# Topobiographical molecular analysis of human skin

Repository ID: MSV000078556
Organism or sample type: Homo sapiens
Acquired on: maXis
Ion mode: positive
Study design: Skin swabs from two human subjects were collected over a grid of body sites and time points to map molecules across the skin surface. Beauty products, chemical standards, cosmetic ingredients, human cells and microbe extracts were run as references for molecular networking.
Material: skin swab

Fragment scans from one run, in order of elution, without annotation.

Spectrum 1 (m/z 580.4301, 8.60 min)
(580.4260, 100),
(577.9495, 88),
(577.4460, 46),
(569.4349, 39),
(568.9335, 36),
(578.4493, 27),
(115.1117, 25),
(571.4061, 23),
(173.1510, 22),
(298.7386, 16),
(233.1735, 15),
(117.0891, 14),
(569.9320, 14),
(385.7963, 12),
(571.9076, 12),
(231.1963, 9),
(570.4266, 9),
(270.2231, 8),
(272.1976, 8),
(347.2744, 7),
(357.2791, 7),
(269.7209, 7)

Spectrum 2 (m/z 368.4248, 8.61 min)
(368.4240, 100),
(366.1377, 22),
(134.1017, 7),
(217.0892, 5),
(175.1330, 5),
(159.0847, 4),
(96.9234, 4),
(325.2608, 4),
(117.0682, 3)

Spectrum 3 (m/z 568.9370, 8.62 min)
(568.9306, 100),
(173.1534, 50),
(269.7178, 49),
(115.1120, 34),
(233.1717, 33),
(298.7379, 31),
(231.1969, 30),
(327.7543, 29),
(175.1319, 27),
(270.2136, 22),
(214.1548, 21),
(117.0908, 20),
(289.2303, 20),
(299.2364, 18),
(414.8233, 18),
(250.1981, 17),
(251.1790, 16),
(330.2328, 15),
(405.3182, 15),
(272.1986, 15),
(328.2576, 15),
(159.1407, 14)

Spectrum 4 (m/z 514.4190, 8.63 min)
(514.4135, 100),
(177.0866, 17),
(203.1622, 12),
(468.4405, 10),
(115.1107, 9),
(319.1503, 9),
(337.1020, 9),
(321.1784, 8),
(329.2634, 8),
(117.0862, 8),
(119.0197, 8),
(175.0170, 8),
(178.0946, 8),
(240.1598, 8),
(289.2333, 8),
(512.4189, 8),
(331.2161, 7),
(377.1863, 6)

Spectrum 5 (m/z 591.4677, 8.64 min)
(591.4593, 100),
(589.4009, 26),
(588.4140, 25),
(583.4506, 24),
(582.9489, 23),
(115.1107, 17),
(587.9172, 16),
(588.4616, 13),
(272.2012, 12),
(588.9138, 12),
(231.1967, 11),
(588.0861, 8),
(118.1234, 7),
(233.1702, 7),
(309.6957, 7),
(265.1266, 7),
(255.1955, 7),
(370.8088, 7),
(425.2080, 7),
(588.7569, 7),
(129.0751, 6),
(527.6156, 6)

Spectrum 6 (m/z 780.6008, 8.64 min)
(780.5914, 100),
(173.1526, 15),
(115.1111, 9),
(117.0904, 8),
(231.1966, 7),
(233.1724, 6),
(772.0774, 4),
(772.5840, 4),
(773.0767, 4),
(175.1327, 3),
(174.1568, 3),
(778.6736, 2),
(255.2253, 2),
(777.5502, 2),
(309.2200, 2),
(291.2068, 2),
(337.0945, 2),
(369.2613, 2),
(176.1365, 2),
(325.2136, 2),
(407.2924, 2),
(715.2158, 2)

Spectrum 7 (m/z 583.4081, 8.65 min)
(580.4267, 100),
(580.9266, 58),
(579.9239, 58),
(583.4047, 41),
(581.4290, 23),
(571.9127, 19),
(214.1534, 14),
(173.1529, 14),
(571.4096, 12),
(243.1742, 10),
(272.1936, 8),
(115.1103, 8),
(572.4127, 7),
(231.1939, 5),
(289.2403, 5),
(272.6961, 5),
(301.2164, 5),
(117.0883, 4),
(174.1580, 4),
(330.2367, 4),
(572.9172, 4),
(371.2328, 3)

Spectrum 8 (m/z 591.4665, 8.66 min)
(591.4633, 100),
(588.4131, 17),
(582.9476, 16),
(589.4136, 12),
(587.9133, 11),
(583.4506, 10),
(173.1530, 8),
(588.9103, 7),
(583.9515, 7),
(589.8908, 7),
(347.2821, 6),
(579.4043, 6),
(568.9326, 5),
(579.8948, 5),
(289.2364, 4),
(115.1113, 4),
(231.1948, 4),
(589.3724, 4),
(232.1948, 4),
(117.0872, 3),
(467.8517, 3),
(115.0751, 2)

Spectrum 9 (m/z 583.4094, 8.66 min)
(580.4260, 100),
(580.9274, 60),
(579.9240, 55),
(583.4048, 38),
(581.4271, 17),
(173.1516, 14),
(572.4128, 12),
(571.9106, 11),
(571.4114, 9),
(243.1755, 8),
(214.1530, 8),
(272.1956, 7),
(115.1102, 7),
(231.1935, 6),
(572.9133, 5),
(185.1331, 5),
(301.2166, 5),
(330.2369, 5),
(272.6965, 4),
(117.0879, 4),
(371.2372, 3),
(289.2328, 3)

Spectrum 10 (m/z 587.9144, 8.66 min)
(587.9119, 100),
(582.9456, 26),
(579.3969, 22),
(583.4487, 20),
(173.1528, 18),
(117.0902, 17),
(115.1120, 14),
(584.4109, 12),
(231.1951, 11),
(579.8972, 10),
(584.7789, 10),
(280.1813, 9),
(251.1625, 9),
(580.4010, 9),
(568.9364, 7),
(563.3477, 7),
(586.1021, 7),
(580.7485, 7),
(555.5790, 6),
(569.9510, 6),
(579.3291, 6),
(581.9592, 6)

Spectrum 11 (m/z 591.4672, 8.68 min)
(591.4619, 100),
(588.4116, 16),
(588.9164, 13),
(173.1524, 11),
(582.9531, 10),
(583.4559, 10),
(587.9126, 7),
(117.0892, 5),
(568.9345, 5),
(579.4046, 5),
(579.9073, 4),
(589.4020, 4),
(115.1099, 4),
(583.9493, 3),
(289.2334, 3),
(280.1778, 3),
(269.7242, 3),
(231.1950, 3),
(78.9801, 3),
(312.7671, 3),
(503.2933, 3),
(347.2798, 2)

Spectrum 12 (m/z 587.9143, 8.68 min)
(587.9130, 100),
(579.3976, 20),
(583.4501, 17),
(582.9523, 15),
(173.1518, 13),
(579.8937, 12),
(580.3981, 9),
(115.1107, 8),
(586.0938, 7),
(117.0895, 6),
(584.4015, 5),
(584.9009, 5),
(585.4375, 5),
(231.1886, 4),
(309.2042, 4),
(581.0898, 4),
(365.1476, 4),
(568.9288, 4),
(175.1349, 4),
(107.9649, 4),
(251.1601, 4),
(347.2725, 4)

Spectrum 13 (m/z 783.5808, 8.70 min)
(781.0980, 100),
(780.5936, 67),
(783.5754, 64),
(781.5977, 61),
(173.1525, 16),
(115.1101, 11),
(231.1953, 6),
(175.1311, 5),
(117.0906, 5),
(772.5808, 4),
(772.0989, 4),
(159.1345, 4),
(233.1734, 3),
(118.0899, 3),
(289.2327, 3),
(780.9512, 3),
(782.0042, 3),
(780.6955, 3),
(543.3833, 2),
(157.1204, 2),
(371.2407, 2),
(215.1622, 2)

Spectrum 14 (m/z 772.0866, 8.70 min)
(772.0809, 100),
(173.1523, 49),
(115.1112, 35),
(117.0890, 34),
(175.1327, 30),
(231.1924, 28),
(327.7635, 20),
(270.2127, 18),
(582.3932, 17),
(233.1750, 17),
(298.7368, 17),
(405.3218, 17),
(472.8540, 17),
(386.3053, 15),
(299.2391, 13),
(289.2311, 13),
(769.8730, 13),
(291.2178, 12),
(583.4031, 12),
(269.7143, 12),
(501.8984, 12),
(289.2589, 11)

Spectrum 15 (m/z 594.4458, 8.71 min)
(591.9655, 100),
(591.4606, 80),
(594.4420, 66),
(592.4649, 40),
(173.1523, 16),
(583.4490, 15),
(590.8874, 12),
(591.8937, 11),
(582.9495, 11),
(583.9585, 9),
(231.1934, 9),
(591.3878, 9),
(289.2324, 7),
(233.1722, 7),
(115.1116, 6),
(592.3901, 5),
(568.9345, 5),
(584.4568, 5),
(572.4283, 5),
(175.1329, 4),
(592.8989, 4),
(569.4447, 4)

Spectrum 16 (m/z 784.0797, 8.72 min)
(781.0956, 100),
(780.5961, 71),
(781.5949, 58),
(784.0756, 51),
(782.0980, 33),
(115.1110, 15),
(117.0902, 13),
(231.1963, 13),
(173.1513, 12),
(175.1313, 5),
(233.1761, 5),
(772.5817, 5),
(772.0829, 5),
(773.0740, 4),
(174.1544, 4),
(232.1986, 4),
(289.2430, 4),
(561.3896, 3),
(543.3848, 2),
(369.2632, 2),
(781.8060, 2),
(427.2956, 2)

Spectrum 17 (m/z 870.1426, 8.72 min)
(868.1583, 100),
(867.6594, 98),
(870.1352, 57),
(115.1105, 24),
(173.1516, 21),
(117.0890, 16),
(231.1923, 11),
(233.1733, 7),
(175.1319, 6),
(185.1249, 6),
(157.1198, 6),
(289.2361, 5),
(582.4011, 5),
(387.2746, 5),
(868.2771, 5),
(430.2910, 4),
(174.1599, 4),
(214.1533, 4),
(516.7672, 4),
(786.3934, 4),
(854.5579, 4),
(860.1201, 4)

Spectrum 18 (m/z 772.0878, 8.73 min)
(772.0782, 100),
(298.7411, 42),
(173.1522, 37),
(231.1931, 31),
(385.8047, 23),
(328.2597, 20),
(291.2107, 19),
(251.1821, 16),
(117.0895, 15),
(289.2347, 15),
(347.2753, 15),
(407.2987, 14),
(269.7196, 14),
(356.7770, 14),
(415.3243, 13),
(769.5287, 13),
(115.1113, 12),
(233.1724, 12),
(308.2374, 12),
(768.8781, 12),
(463.3678, 12),
(174.1526, 11)

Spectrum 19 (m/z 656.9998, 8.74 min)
(656.9966, 100),
(582.4031, 63),
(115.0752, 41),
(157.1192, 39),
(117.0894, 29),
(648.4784, 29),
(273.2124, 26),
(654.3640, 25),
(255.1669, 23),
(360.2759, 21),
(253.1827, 21),
(231.1909, 20),
(322.7336, 20),
(488.8126, 20),
(582.8982, 20),
(584.4165, 20),
(653.4031, 20),
(160.1444, 19),
(173.1544, 19),
(246.2209, 19),
(250.1957, 18),
(523.3906, 18)

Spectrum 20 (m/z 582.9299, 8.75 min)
(580.4248, 100),
(579.9230, 60),
(580.9271, 44),
(571.9123, 18),
(581.4275, 13),
(571.4075, 12),
(173.1525, 11),
(272.1941, 8),
(115.1103, 7),
(243.1754, 7),
(214.1534, 7),
(572.4131, 6),
(301.2159, 4),
(231.1947, 3),
(429.2785, 3),
(330.2380, 3),
(272.6967, 3),
(185.1326, 3),
(117.0895, 3),
(174.1534, 2),
(572.9111, 2),
(233.1727, 2)

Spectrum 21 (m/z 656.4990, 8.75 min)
(656.4916, 100),
(157.1196, 28),
(648.4866, 20),
(653.9557, 19),
(647.9702, 14),
(582.8922, 13),
(283.2602, 13),
(654.4740, 13),
(582.4062, 12),
(233.1789, 10),
(457.0891, 10),
(175.1316, 10),
(256.1617, 10),
(117.0894, 10),
(547.3652, 10),
(99.0782, 9),
(583.4107, 9),
(227.1325, 8),
(316.1772, 8),
(319.7401, 8),
(654.3516, 8),
(115.0770, 8)

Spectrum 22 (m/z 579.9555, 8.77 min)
(577.4462, 100),
(577.9473, 76),
(568.9325, 49),
(569.4330, 36),
(578.4487, 31),
(173.1517, 27),
(571.9109, 22),
(571.4113, 19),
(569.9347, 14),
(231.1955, 12),
(115.1105, 11),
(117.0895, 11),
(269.7173, 8),
(233.1729, 8),
(298.7405, 8),
(214.1544, 7),
(327.7598, 7),
(289.2395, 6),
(328.2569, 6),
(243.1766, 6),
(270.2180, 6),
(301.2195, 6)

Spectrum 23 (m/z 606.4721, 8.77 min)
(606.4658, 100),
(597.9523, 20),
(598.4603, 14),
(269.7206, 11),
(174.1538, 9),
(173.1542, 8),
(115.1122, 7),
(231.1929, 7),
(171.0340, 6),
(327.7642, 6),
(598.9584, 6),
(243.1856, 6),
(233.1779, 5),
(603.4094, 5),
(330.2381, 5),
(357.2822, 5),
(366.7808, 5),
(241.1899, 5),
(299.2436, 5),
(292.2244, 5),
(441.8193, 5),
(445.8403, 5)

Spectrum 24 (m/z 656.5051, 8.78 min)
(654.4593, 100),
(157.1204, 83),
(647.9747, 77),
(233.1702, 69),
(215.1597, 67),
(648.4838, 65),
(108.0825, 58),
(391.0510, 56),
(650.9582, 56),
(654.5270, 56),
(418.2956, 54),
(158.1215, 52),
(159.1296, 48),
(291.2227, 48),
(422.7600, 48),
(652.7936, 48),
(111.1150, 44),
(290.7140, 44),
(487.3282, 44),
(548.7854, 44),
(582.9854, 44),
(648.9702, 44)

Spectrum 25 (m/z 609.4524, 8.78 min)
(606.4641, 100),
(609.4451, 79),
(606.9651, 72),
(607.4677, 35),
(173.1504, 29),
(598.4591, 20),
(600.4343, 18),
(231.1901, 17),
(597.9576, 17),
(598.9495, 17),
(243.1763, 14),
(115.1106, 12),
(241.1975, 12),
(289.2331, 11),
(290.7343, 9),
(117.0883, 9),
(371.2339, 9),
(233.1697, 9),
(301.2382, 9),
(298.7432, 8),
(482.8137, 8),
(185.1340, 8)

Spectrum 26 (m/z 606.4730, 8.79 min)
(606.4692, 100),
(597.9559, 36),
(598.4536, 23),
(117.0900, 13),
(600.9467, 9),
(598.9654, 8),
(600.4310, 6),
(231.1962, 6),
(173.1522, 5),
(327.7573, 5),
(269.7219, 5),
(298.7433, 5),
(371.2458, 5),
(366.1379, 4),
(599.4509, 4),
(233.1751, 4),
(115.1105, 4),
(601.4398, 4),
(232.1988, 4),
(291.2249, 4),
(116.1161, 3),
(328.2506, 3)

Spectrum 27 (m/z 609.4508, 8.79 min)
(606.9674, 100),
(606.4661, 85),
(609.4462, 84),
(607.4724, 52),
(598.4515, 20),
(173.1539, 18),
(600.9224, 17),
(600.4378, 17),
(115.1111, 16),
(597.9565, 15),
(598.9539, 12),
(117.0895, 11),
(599.4741, 9),
(272.1949, 8),
(307.2517, 6),
(327.7635, 6),
(231.1960, 5),
(175.1328, 5),
(447.2928, 5),
(301.2159, 5),
(539.9077, 5),
(250.1583, 5)

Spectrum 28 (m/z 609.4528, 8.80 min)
(606.4674, 100),
(606.9677, 97),
(609.4463, 81),
(607.4698, 72),
(597.9547, 30),
(598.4557, 21),
(173.1538, 18),
(115.1101, 17),
(598.9606, 13),
(600.4302, 12),
(231.1961, 9),
(289.2338, 9),
(269.7181, 8),
(175.1305, 8),
(233.1728, 8),
(356.7841, 7),
(601.4359, 6),
(117.0912, 6),
(272.1978, 6),
(599.4623, 6),
(232.1951, 6),
(299.2447, 5)

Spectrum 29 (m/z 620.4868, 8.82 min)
(620.4820, 100),
(617.4374, 17),
(617.4658, 12),
(611.9649, 11),
(617.9359, 10),
(618.4389, 10),
(616.9282, 8),
(612.4717, 8),
(115.1101, 7),
(618.1355, 7),
(173.1534, 6),
(405.3092, 5),
(424.3285, 5),
(301.2109, 5),
(612.9890, 5),
(613.4585, 5),
(617.8063, 5),
(439.3076, 5),
(250.1709, 4),
(598.9594, 4),
(174.1581, 4),
(243.1641, 4)

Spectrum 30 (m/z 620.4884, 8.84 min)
(620.4836, 100),
(616.9318, 10),
(617.4315, 10),
(617.9377, 9),
(173.1538, 9),
(611.9670, 8),
(612.9703, 5),
(618.4329, 4),
(612.4659, 4),
(231.1948, 4),
(365.1324, 3),
(608.9167, 3),
(309.2050, 3),
(115.1098, 3),
(347.2747, 3),
(269.7176, 3),
(617.8117, 3),
(117.0914, 3),
(618.3861, 3),
(289.2482, 2),
(609.4235, 2),
(582.1364, 2)

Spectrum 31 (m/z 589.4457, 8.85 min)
(173.1528, 100),
(233.1752, 52),
(117.0899, 47),
(175.1318, 47),
(349.2542, 37),
(115.1103, 34),
(291.2155, 33),
(231.1943, 29),
(289.2368, 24),
(586.4274, 23),
(586.0970, 21),
(587.7486, 20),
(232.1849, 19),
(407.3018, 18),
(580.4196, 17),
(298.7419, 16),
(580.7634, 15),
(582.4189, 15),
(586.7675, 13),
(581.4142, 13),
(587.4211, 12),
(545.3726, 12)

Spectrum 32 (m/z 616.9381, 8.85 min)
(616.9335, 100),
(608.4219, 27),
(611.9615, 18),
(173.1510, 16),
(612.4751, 12),
(608.9229, 11),
(597.9679, 11),
(117.0898, 10),
(612.9167, 10),
(231.1897, 9),
(613.4261, 9),
(115.1094, 9),
(269.7155, 8),
(289.2321, 7),
(613.9284, 7),
(337.1042, 7),
(598.4713, 7),
(614.4796, 6),
(482.1895, 5),
(249.2095, 5),
(386.9145, 5),
(184.8841, 5)

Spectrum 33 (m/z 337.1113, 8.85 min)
(95.0824, 100),
(111.9844, 100),
(251.9791, 96),
(142.1575, 92),
(201.1101, 92),
(184.8841, 84)

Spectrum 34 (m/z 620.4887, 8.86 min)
(620.4860, 100),
(617.4318, 10),
(611.9690, 10),
(616.9337, 7),
(617.9376, 7),
(612.4693, 7),
(115.1107, 4),
(173.1521, 4),
(617.8041, 4),
(618.4279, 4),
(117.0900, 4),
(612.9767, 4),
(231.1938, 3),
(598.4571, 3),
(608.4174, 2),
(233.1732, 2),
(405.3216, 2),
(269.7160, 2),
(618.9268, 2),
(289.2364, 2),
(312.7535, 2),
(232.1988, 2)

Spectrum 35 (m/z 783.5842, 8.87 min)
(780.5945, 100),
(781.0976, 89),
(783.5731, 77),
(781.5967, 47),
(173.1528, 21),
(115.1112, 13),
(117.0888, 6),
(231.1926, 5),
(233.1736, 5),
(174.1560, 4),
(175.1335, 4),
(772.5838, 3),
(387.2738, 3),
(298.7410, 2),
(289.2374, 2),
(780.9656, 2),
(773.5897, 2),
(774.5579, 2),
(365.1412, 2),
(427.3016, 2),
(545.3655, 2),
(737.5103, 2)

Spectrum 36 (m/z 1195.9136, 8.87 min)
(1195.9108, 100),
(115.1082, 29),
(117.0892, 24),
(231.1931, 16),
(729.4783, 15),
(599.3341, 15),
(1179.1146, 15),
(223.1654, 14),
(289.2449, 14),
(611.4264, 14),
(706.6448, 14),
(1178.8590, 11)

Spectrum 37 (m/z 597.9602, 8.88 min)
(597.9551, 100),
(173.1529, 87),
(269.7184, 50),
(231.1947, 48),
(115.1110, 41),
(298.7385, 32),
(233.1736, 23),
(272.1953, 21),
(289.2371, 17),
(327.7598, 17),
(117.0903, 15),
(175.1313, 14),
(214.1531, 13),
(270.2198, 13),
(243.1747, 12),
(301.2167, 12),
(347.2786, 10),
(241.1989, 10),
(356.7798, 10),
(299.2414, 9),
(405.3190, 9),
(174.1563, 8)

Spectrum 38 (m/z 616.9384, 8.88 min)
(616.9323, 100),
(173.1527, 22),
(611.9706, 20),
(613.4280, 19),
(115.1107, 15),
(612.4702, 13),
(233.1713, 11),
(608.4199, 10),
(608.9206, 10),
(612.9326, 8),
(117.0892, 8),
(280.1826, 8),
(613.9299, 8),
(231.2002, 7),
(597.9542, 7),
(609.4199, 6),
(612.9698, 5),
(309.2094, 4),
(609.9276, 4),
(174.1617, 4),
(338.2163, 3),
(454.3227, 3)

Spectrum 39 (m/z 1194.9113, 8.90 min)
(1194.9065, 100),
(115.1082, 9),
(610.8989, 7),
(611.4178, 7),
(116.1180, 7),
(174.1602, 7),
(175.1376, 7),
(1192.3243, 7),
(115.0748, 6),
(159.1444, 6),
(628.0047, 6),
(863.7571, 6),
(929.2156, 6),
(1106.0431, 6),
(347.2849, 5)

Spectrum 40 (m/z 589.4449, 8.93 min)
(173.1527, 100),
(233.1745, 43),
(175.1315, 33),
(115.1106, 31),
(231.1950, 29),
(291.2142, 23),
(117.0896, 22),
(349.2552, 15),
(289.2359, 12),
(407.2995, 11),
(589.4401, 10),
(587.7563, 9),
(234.1748, 8),
(116.1149, 8),
(203.1617, 8),
(174.1566, 8),
(232.1994, 7),
(159.1357, 7),
(581.0906, 6),
(408.3018, 6),
(586.7673, 6),
(483.3537, 6)

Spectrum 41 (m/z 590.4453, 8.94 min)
(173.1518, 100),
(291.2136, 43),
(115.1109, 41),
(175.1314, 36),
(117.0901, 34),
(231.1948, 29),
(233.1745, 24),
(261.2044, 18),
(289.2370, 14),
(174.1550, 13),
(349.2606, 12),
(588.0920, 12),
(465.3390, 10),
(582.4223, 10),
(407.3023, 9),
(214.1544, 9),
(232.1914, 9),
(523.3821, 8),
(587.7499, 8),
(115.0744, 8),
(203.1651, 8),
(116.1156, 7)

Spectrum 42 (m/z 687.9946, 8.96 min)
(685.5143, 100),
(686.0179, 94),
(687.9949, 42),
(611.4241, 20),
(685.4461, 19),
(677.0078, 17),
(677.5113, 16),
(686.4349, 15),
(353.2242, 15),
(157.1181, 15),
(679.9859, 12),
(175.1313, 10),
(215.1642, 10),
(115.0773, 9),
(418.3164, 9),
(582.2182, 9),
(657.5270, 9),
(683.1473, 9),
(685.6562, 9),
(243.9554, 8),
(373.1983, 8),
(429.2840, 8)

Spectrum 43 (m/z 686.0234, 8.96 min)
(686.0161, 100),
(683.4893, 27),
(682.9836, 20),
(612.4230, 20),
(157.1224, 15),
(431.2689, 14),
(215.1671, 13),
(677.0061, 13),
(141.1094, 12),
(213.1408, 12),
(684.4930, 12),
(683.5869, 12),
(350.8033, 11),
(559.3766, 11),
(599.1054, 11),
(611.4318, 11),
(159.1398, 11),
(195.1273, 11),
(231.1871, 11),
(358.2679, 11),
(368.9128, 11),
(501.8398, 11)

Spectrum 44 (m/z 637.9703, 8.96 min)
(635.4864, 100),
(635.9890, 91),
(637.9691, 86),
(626.9817, 30),
(634.5161, 22),
(611.4134, 21),
(115.1118, 18),
(627.4698, 16),
(175.1302, 13),
(600.3762, 12),
(385.8048, 11),
(395.8864, 10),
(395.3644, 10),
(477.3124, 10),
(269.7152, 9),
(312.2415, 9),
(133.0837, 9),
(280.2507, 9),
(337.1043, 9),
(628.4820, 9),
(634.9501, 9),
(269.2411, 8)

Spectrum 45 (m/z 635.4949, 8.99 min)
(635.4885, 100),
(626.9738, 22),
(627.4717, 9),
(173.1532, 9),
(115.1098, 8),
(627.9781, 8),
(231.1940, 7),
(117.0899, 6),
(327.7607, 4),
(301.2186, 4),
(269.7215, 4),
(356.7849, 4),
(115.0736, 3),
(233.1697, 3),
(214.1549, 3),
(243.1769, 3),
(501.8885, 3),
(629.4570, 3),
(118.0911, 2),
(629.9542, 2),
(309.2259, 2),
(628.4811, 2)

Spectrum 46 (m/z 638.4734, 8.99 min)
(635.4876, 100),
(635.9919, 76),
(638.4673, 61),
(636.4905, 55),
(627.4891, 24),
(626.9742, 13),
(173.1516, 11),
(115.1088, 11),
(117.0899, 10),
(231.1920, 9),
(628.4810, 9),
(289.2332, 8),
(629.9489, 8),
(627.9731, 7),
(629.4578, 7),
(175.1347, 6),
(635.4166, 6),
(635.3646, 6),
(337.1011, 5),
(233.1722, 5),
(298.7378, 5),
(619.4310, 5)

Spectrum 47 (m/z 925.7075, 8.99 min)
(922.0096, 100),
(925.6967, 66),
(923.0096, 51),
(173.1523, 19),
(233.1690, 13),
(429.2811, 11),
(115.1080, 11),
(117.0894, 9),
(231.1951, 9),
(924.0095, 8),
(174.1566, 8),
(75.9858, 7),
(185.1356, 7),
(918.2261, 6),
(922.4077, 6),
(255.1957, 6),
(387.2391, 6),
(427.2894, 6),
(729.5638, 6),
(255.2338, 6),
(873.6211, 6),
(157.1221, 6)

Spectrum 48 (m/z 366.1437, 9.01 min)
(366.1392, 100),
(243.0970, 25),
(245.0903, 12),
(141.1638, 11),
(162.9065, 9),
(197.9706, 9),
(331.8485, 9)

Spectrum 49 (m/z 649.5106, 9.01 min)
(649.5060, 100),
(646.4570, 48),
(337.1034, 36),
(645.9607, 17),
(646.9508, 15),
(115.1143, 15),
(640.9856, 12),
(231.1978, 10),
(647.4526, 9),
(173.1580, 9),
(338.1061, 9),
(646.1323, 9),
(563.4520, 9),
(291.2097, 8),
(297.2836, 8),
(516.3519, 8),
(641.4827, 8),
(255.2215, 8),
(639.9764, 8),
(139.1444, 8),
(163.0741, 8),
(227.9851, 8)

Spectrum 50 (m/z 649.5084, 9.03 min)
(649.5057, 100),
(337.1046, 16),
(115.1104, 14),
(646.4576, 12),
(645.9570, 12),
(646.9600, 11),
(640.9916, 8),
(626.9827, 8),
(647.4490, 8),
(338.1046, 8),
(283.2577, 6),
(641.9901, 6),
(173.1528, 6),
(117.0873, 6),
(234.1835, 6),
(174.1582, 5),
(108.0951, 5),
(270.2241, 5),
(331.2365, 5),
(579.7408, 5),
(641.4885, 5),
(611.3972, 5)

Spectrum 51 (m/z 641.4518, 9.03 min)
(638.4701, 100),
(637.9669, 90),
(638.9701, 58),
(641.4481, 23),
(639.4684, 18),
(629.9557, 8),
(629.4523, 6),
(173.1529, 6),
(115.1105, 6),
(630.4611, 5),
(429.2771, 4),
(243.1756, 4),
(214.1519, 3),
(301.2178, 2),
(330.2386, 2),
(174.1567, 2),
(638.2341, 2),
(233.1737, 2),
(487.3211, 2),
(445.3159, 2),
(371.2378, 2),
(387.2709, 2)

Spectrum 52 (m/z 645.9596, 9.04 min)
(645.9551, 100),
(642.4460, 26),
(637.9384, 17),
(640.9849, 17),
(642.4581, 17),
(173.1515, 16),
(115.1091, 14),
(641.4894, 13),
(641.9598, 13),
(117.0907, 9),
(347.2784, 8),
(309.2775, 8),
(638.4464, 8),
(641.7921, 7),
(234.0797, 7),
(642.9490, 7),
(175.1242, 6),
(513.0807, 6),
(309.2010, 6),
(335.9676, 6),
(342.2538, 6),
(637.1766, 6)

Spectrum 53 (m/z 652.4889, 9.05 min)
(650.0045, 100),
(649.5023, 86),
(650.5074, 48),
(652.4803, 37),
(173.1525, 10),
(649.4300, 9),
(641.4896, 9),
(337.1043, 8),
(640.9907, 8),
(115.1119, 7),
(650.4372, 6),
(117.0898, 5),
(629.9631, 5),
(627.4757, 5),
(648.9318, 5),
(115.0771, 5),
(650.9295, 5),
(627.9625, 5),
(641.9982, 4),
(289.2332, 4),
(347.2786, 4),
(650.3527, 3)

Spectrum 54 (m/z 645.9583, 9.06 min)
(645.9521, 100),
(641.9550, 18),
(642.4449, 17),
(637.9353, 17),
(115.1113, 16),
(642.9583, 13),
(640.9890, 10),
(638.9445, 9),
(641.4872, 9),
(626.9536, 8),
(233.1702, 7),
(627.4918, 7),
(337.1055, 6),
(117.0881, 6),
(445.2621, 5),
(635.0003, 5),
(173.1538, 5),
(309.2830, 5),
(121.1023, 5),
(231.1954, 5),
(290.2463, 5),
(366.1551, 5)

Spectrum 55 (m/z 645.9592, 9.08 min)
(645.9526, 100),
(642.4495, 12),
(640.9853, 12),
(173.1517, 9),
(115.1094, 8),
(641.9432, 6),
(637.4426, 5),
(637.9354, 5),
(641.4905, 5),
(251.1674, 5),
(642.9379, 5),
(644.1334, 4),
(280.1816, 3),
(117.0897, 3),
(642.8198, 3),
(174.1592, 3),
(639.4518, 3),
(327.7570, 3),
(643.5063, 3),
(638.9375, 3),
(627.4775, 2),
(643.9611, 2)

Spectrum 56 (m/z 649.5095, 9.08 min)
(649.5054, 100),
(645.9503, 11),
(646.9507, 9),
(646.4528, 8),
(640.9894, 6),
(173.1525, 5),
(115.1104, 4),
(647.9471, 4),
(117.0904, 3),
(641.4920, 3),
(647.4488, 3),
(337.1039, 3),
(637.4440, 3),
(642.0005, 3),
(626.9824, 3),
(174.1519, 2),
(233.1767, 2),
(231.1917, 2),
(175.1300, 1),
(638.9430, 1),
(472.8657, 1),
(101.0952, 1)

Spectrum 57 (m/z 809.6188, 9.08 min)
(809.6153, 100),
(640.4417, 34),
(640.9412, 18),
(233.1651, 12),
(173.1507, 11),
(701.8901, 11),
(185.1382, 8),
(111.1150, 8),
(299.7321, 8),
(523.1997, 8),
(769.6945, 8),
(115.1105, 7),
(118.0932, 7),
(767.8973, 7),
(808.1019, 7),
(115.0793, 7),
(175.1337, 7),
(204.1438, 7),
(283.2605, 7),
(213.1086, 7),
(522.4496, 7),
(669.4534, 7)

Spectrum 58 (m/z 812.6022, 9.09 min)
(809.6107, 100),
(810.1188, 85),
(812.5928, 73),
(810.6138, 72),
(173.1503, 48),
(640.9378, 24),
(640.4448, 19),
(231.1916, 16),
(115.1099, 16),
(157.1228, 16),
(117.0914, 15),
(641.4545, 12),
(561.3938, 11),
(809.1076, 11),
(174.1610, 11),
(290.7275, 11),
(107.0824, 10),
(301.7974, 10),
(159.1264, 10),
(386.7929, 10),
(371.2569, 10),
(808.6367, 10)

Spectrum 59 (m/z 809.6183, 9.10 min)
(809.6126, 100),
(173.1528, 27),
(640.4380, 17),
(641.4417, 11),
(115.1116, 10),
(118.0954, 10),
(233.1724, 9),
(117.0916, 9),
(157.1246, 9),
(175.1291, 8),
(291.2151, 8),
(635.4567, 8),
(640.9520, 8),
(284.2688, 7),
(680.7824, 7),
(447.2985, 6),
(807.3431, 6),
(284.9061, 6),
(367.8213, 6),
(682.8071, 6),
(299.7426, 6),
(488.3604, 5)

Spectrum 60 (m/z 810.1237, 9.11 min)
(810.1188, 100),
(173.1539, 27),
(640.4433, 15),
(117.0873, 15),
(807.9760, 14),
(641.4437, 12),
(640.9367, 11),
(175.1291, 9),
(115.1082, 8),
(389.2516, 8),
(641.9464, 8),
(414.2964, 7),
(462.6712, 7),
(602.4387, 7),
(233.1745, 7),
(252.9680, 7),
(206.1345, 6),
(414.8308, 6),
(432.3183, 6),
(445.2575, 6),
(806.5983, 6),
(808.3059, 6)

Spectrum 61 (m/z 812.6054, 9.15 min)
(810.1187, 100),
(809.6162, 73),
(810.6186, 61),
(812.5952, 56),
(173.1541, 20),
(231.1950, 14),
(115.1096, 10),
(117.0893, 9),
(175.1340, 8),
(233.1730, 6),
(159.1373, 5),
(802.1077, 5),
(803.5826, 5),
(810.9089, 5),
(99.0765, 4),
(101.0947, 4),
(174.1514, 4),
(291.2173, 4),
(809.8442, 4),
(810.0193, 4),
(116.1131, 4),
(810.2829, 4)

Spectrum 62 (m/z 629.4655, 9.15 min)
(173.1522, 100),
(627.4773, 87),
(626.9789, 81),
(629.4576, 47),
(231.1938, 39),
(115.1106, 33),
(269.7181, 24),
(298.7398, 23),
(233.1723, 22),
(117.0888, 21),
(299.2420, 19),
(272.1950, 19),
(327.7579, 18),
(175.1328, 16),
(241.1944, 16),
(301.2151, 15),
(289.2348, 15),
(347.2800, 14),
(243.1771, 13),
(174.1543, 12),
(214.1546, 12),
(272.7003, 11)

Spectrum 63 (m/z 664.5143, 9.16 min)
(664.5137, 100),
(655.9990, 20),
(117.0886, 19),
(298.7419, 17),
(115.0741, 17),
(662.8425, 17),
(663.0060, 15),
(657.0002, 14),
(231.1991, 13),
(310.3086, 12),
(658.8021, 12),
(656.5126, 12),
(356.7942, 11),
(364.3028, 11),
(364.2421, 11),
(626.9605, 10),
(328.2507, 10),
(338.2311, 10),
(661.8109, 10),
(662.1309, 10),
(662.4755, 10),
(662.5072, 10)
